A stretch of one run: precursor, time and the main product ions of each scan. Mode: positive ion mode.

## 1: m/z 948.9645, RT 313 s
# m/e	rel_int
254.1517	0.14
329.1815	1.00
330.1845	0.21
429.2243	0.09
457.2195	0.13
461.2147	0.10
515.2590	0.14
521.2131	0.22
592.2852	0.78
593.2896	0.30
620.2806	0.81
621.2853	0.29
717.3299	0.10
873.4257	0.16

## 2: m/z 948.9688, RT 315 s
# m/e	rel_int
329.1807	0.80
515.2589	0.19
521.2117	0.20
566.7845	0.19
592.2855	0.96
593.2893	0.37
601.0105	1.00
601.3464	0.50
601.6791	0.33
602.3440	0.18
620.2803	0.96
621.2845	0.37
873.4223	0.18
902.0181	0.18

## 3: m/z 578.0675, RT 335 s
# m/e	rel_int
186.1254	0.12
187.1452	0.23
215.1388	0.19
229.1552	0.22
260.1947	0.12
317.2180	0.13
326.2055	0.31
401.2386	0.13
413.2006	0.23
471.2862	1.00
471.7867	0.44
472.2878	0.25
522.3116	0.13
526.2873	0.15

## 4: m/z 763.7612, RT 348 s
# m/e	rel_int
227.1750	0.07
311.1273	1.00
312.1285	0.20
326.2079	0.10
329.1375	0.17
357.2101	0.17
369.1441	0.28
392.1787	0.07
537.2931	0.36
538.2944	0.15
539.3060	0.07
542.2881	0.07
553.3340	0.12
651.3752	0.07

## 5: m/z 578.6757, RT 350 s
# m/e	rel_int
185.0921	0.11
186.1235	0.15
187.1446	0.22
215.1397	0.16
227.1761	0.20
316.1503	0.21
317.2164	0.22
326.2064	0.18
413.2018	0.42
471.2860	1.00
471.7861	0.54
472.2900	0.14
498.2922	0.18
526.2855	0.24

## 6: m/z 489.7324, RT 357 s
# m/e	rel_int
172.1155	0.15
183.1492	0.18
199.1798	0.10
211.1434	0.29
217.1365	1.00
218.1420	0.08
227.1758	0.09
245.1300	0.71
245.1862	0.46
246.1318	0.11
279.1708	0.10
342.2368	0.15
358.2153	0.16
376.2215	0.19

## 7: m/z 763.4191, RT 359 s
# m/e	rel_int
227.1747	0.56
258.1448	0.89
374.2426	1.00
375.2469	0.29
389.1851	0.20
477.2878	0.11
505.2819	0.12
536.2505	0.14
596.3109	0.14
691.8665	0.22
692.1155	0.31
692.3649	0.30
692.6133	0.15
763.4232	0.13

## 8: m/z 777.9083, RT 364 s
# m/e	rel_int
272.1750	0.17
444.2362	0.10
659.3442	0.09
679.9028	0.10
691.8627	0.42
692.1157	0.74
692.3654	1.00
692.6163	0.40
692.8663	0.21
693.3633	0.11
736.4245	0.11
738.3704	0.13
738.8931	0.10
765.3983	0.10

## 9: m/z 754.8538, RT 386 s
# m/e	rel_int
199.1796	0.46
227.1753	0.76
267.1337	0.44
284.1961	0.97
306.1440	0.85
324.1557	0.43
363.1654	1.00
403.2691	0.45
453.2117	0.38
476.2498	0.33
510.2336	0.83
511.2351	0.37
528.2445	0.90
736.4026	0.52

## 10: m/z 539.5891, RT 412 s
# m/e	rel_int
166.0866	0.08
199.1807	0.48
200.1847	0.08
227.1755	0.67
228.1812	0.05
233.1642	0.23
261.1593	0.25
267.1484	0.07
313.1543	1.00
314.1589	0.26
374.2429	0.10
383.2886	0.05
486.2297	0.05
537.2913	0.06

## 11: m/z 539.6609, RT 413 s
# m/e	rel_int
166.0871	0.06
199.1804	0.63
200.1835	0.09
227.1757	0.66
228.1783	0.12
233.1642	0.31
234.1680	0.07
261.1591	0.25
267.1472	0.09
313.1542	1.00
314.1576	0.24
374.2430	0.07
426.2370	0.06
537.2912	0.07

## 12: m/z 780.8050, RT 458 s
# m/e	rel_int
233.1644	0.12
242.1497	0.65
261.1595	0.14
313.1538	0.14
327.2385	0.55
355.2329	1.00
356.2361	0.17
426.2392	0.13
440.3216	0.29
457.2806	0.14
468.3165	0.34
469.3193	0.12
502.3019	0.26
615.3847	0.22

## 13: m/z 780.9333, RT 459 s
# m/e	rel_int
233.1645	0.15
242.1498	0.64
261.1595	0.19
313.1542	0.17
327.2382	0.56
328.2401	0.14
355.2338	1.00
356.2363	0.19
389.2177	0.16
426.2383	0.15
440.3230	0.29
468.3173	0.44
502.3017	0.31
615.3864	0.23

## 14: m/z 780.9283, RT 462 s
# m/e	rel_int
242.1499	0.67
261.1602	0.14
313.1549	0.23
327.2388	0.40
355.2334	1.00
356.2373	0.18
374.2419	0.20
389.2164	0.22
440.3229	0.27
468.3164	0.54
469.3202	0.16
502.3008	0.29
587.3923	0.16
615.3864	0.27

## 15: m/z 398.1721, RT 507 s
# m/e	rel_int
234.0958	0.07
236.1100	1.00
237.1132	0.17
238.1055	0.04

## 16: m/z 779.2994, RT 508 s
# m/e	rel_int
236.1096	0.89
237.1128	0.18
293.0977	0.80
293.1317	1.00
294.1027	0.16
294.1344	0.22
311.1074	0.20
332.1071	0.08
380.1620	0.15
398.1730	0.16
506.1978	0.10
567.2100	0.33
585.2211	0.43
586.2220	0.11

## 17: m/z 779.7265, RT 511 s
# m/e	rel_int
236.1103	0.78
237.1133	0.20
293.0973	0.85
293.1310	1.00
294.0989	0.11
294.1332	0.16
311.1077	0.24
380.1636	0.22
398.1752	0.11
567.2108	0.31
568.2115	0.11
585.2205	0.44
586.2214	0.11
587.2220	0.10

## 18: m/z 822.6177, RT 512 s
# m/e	rel_int
236.1096	0.66
293.0968	0.96
293.1316	1.00
294.1013	0.12
294.1346	0.28
311.1079	0.27
380.1635	0.21
530.1862	0.11
567.2092	0.33
568.2155	0.11
569.2100	0.13
585.2192	0.85
586.2230	0.28
587.2181	0.12

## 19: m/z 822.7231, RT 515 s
# m/e	rel_int
236.1107	0.64
237.1130	0.09
293.0975	1.00
293.1314	0.95
294.1008	0.14
294.1336	0.20
311.1077	0.25
380.1627	0.16
398.1734	0.13
567.2103	0.45
568.2134	0.14
585.2218	0.88
586.2244	0.28
587.2234	0.10

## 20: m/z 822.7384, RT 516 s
# m/e	rel_int
188.0562	0.09
236.1102	0.57
237.1133	0.08
293.0975	0.82
293.1316	1.00
294.1008	0.11
294.1351	0.15
311.1088	0.15
398.1736	0.08
567.2115	0.42
568.2133	0.13
585.2216	0.70
586.2236	0.21
603.2303	0.10

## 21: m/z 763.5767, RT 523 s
# m/e	rel_int
216.0879	0.05
236.1102	0.69
237.1138	0.12
277.1032	0.51
278.1039	0.05
293.1315	1.00
294.1339	0.19
295.1137	0.07
364.1685	0.08
382.1792	0.16
383.1808	0.05
508.2101	0.07
569.2261	0.33
570.2305	0.12

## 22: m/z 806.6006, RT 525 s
# m/e	rel_int
236.1098	0.54
237.1127	0.08
277.1022	0.55
278.1065	0.09
293.1321	1.00
294.1352	0.21
295.1159	0.12
364.1660	0.14
382.1787	0.19
532.3625	0.07
569.2251	0.61
570.2294	0.20
763.3037	0.17
764.3062	0.08

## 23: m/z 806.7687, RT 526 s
# m/e	rel_int
216.0864	0.06
236.1101	0.52
237.1128	0.10
277.1025	0.54
278.1039	0.07
293.1311	1.00
294.1346	0.18
295.1140	0.11
364.1694	0.09
382.1785	0.22
508.2094	0.08
569.2266	0.60
570.2279	0.20
571.2261	0.08

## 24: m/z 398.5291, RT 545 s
# m/e	rel_int
236.1104	1.00
237.1132	0.22
238.1071	0.06
293.1273	0.06
345.2871	0.05
363.3018	0.12
381.3086	0.05

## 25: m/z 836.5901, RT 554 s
# m/e	rel_int
250.1264	0.58
251.1289	0.09
293.0976	1.00
293.1309	0.10
294.1012	0.17
307.1471	0.83
308.1503	0.15
311.1071	0.21
394.1807	0.13
412.1896	0.16
581.2263	0.47
582.2284	0.17
599.2369	0.72
600.2386	0.23

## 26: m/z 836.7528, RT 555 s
# m/e	rel_int
250.1260	0.63
293.0980	0.83
293.1297	0.25
294.1005	0.30
307.1477	1.00
394.1798	0.24
398.1739	0.61
399.1781	0.19
412.1905	0.17
581.2252	0.44
582.2274	0.18
599.2372	0.87
600.2379	0.41
795.3372	0.22

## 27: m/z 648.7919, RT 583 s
# m/e	rel_int
250.1258	1.00
251.1291	0.23
266.1216	0.20
278.1204	0.27
354.1888	0.16
372.1981	0.21
400.1935	0.13
460.2117	0.18
594.3239	0.38
595.3268	0.16
612.3329	0.42
613.3332	0.16
630.3442	0.79
631.3453	0.30

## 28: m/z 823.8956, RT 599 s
# m/e	rel_int
250.1251	0.77
251.1277	0.11
252.1229	0.06
307.1463	1.00
308.1501	0.21
309.1458	0.06
394.1784	0.14
395.1803	0.07
412.1882	0.26
413.1923	0.12
513.2783	0.04

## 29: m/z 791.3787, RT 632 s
# m/e	rel_int
155.0703	0.06
173.0804	0.05
250.1255	0.96
251.1305	0.22
252.1270	0.07
259.1176	0.06
268.1374	0.09
293.1319	0.05
307.1065	0.06
307.1474	1.00
308.1495	0.21
309.1463	0.07
396.1957	0.37
397.1986	0.14

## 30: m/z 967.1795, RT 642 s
# m/e	rel_int
438.3001	0.11
456.3113	0.56
457.3138	0.17
474.3222	1.00
475.3246	0.26
476.3271	0.05

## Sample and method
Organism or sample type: Sorangium cellulosum
Mass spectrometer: maXis 4G
Extract: culture extract
Strain: So ceGT47
Medium: P medium
Method: SPL-MS2
Study: Sorangium cellulosum So ce38 and So ceGT47, various media, auto-MS2 and SPL-MS2
Accession: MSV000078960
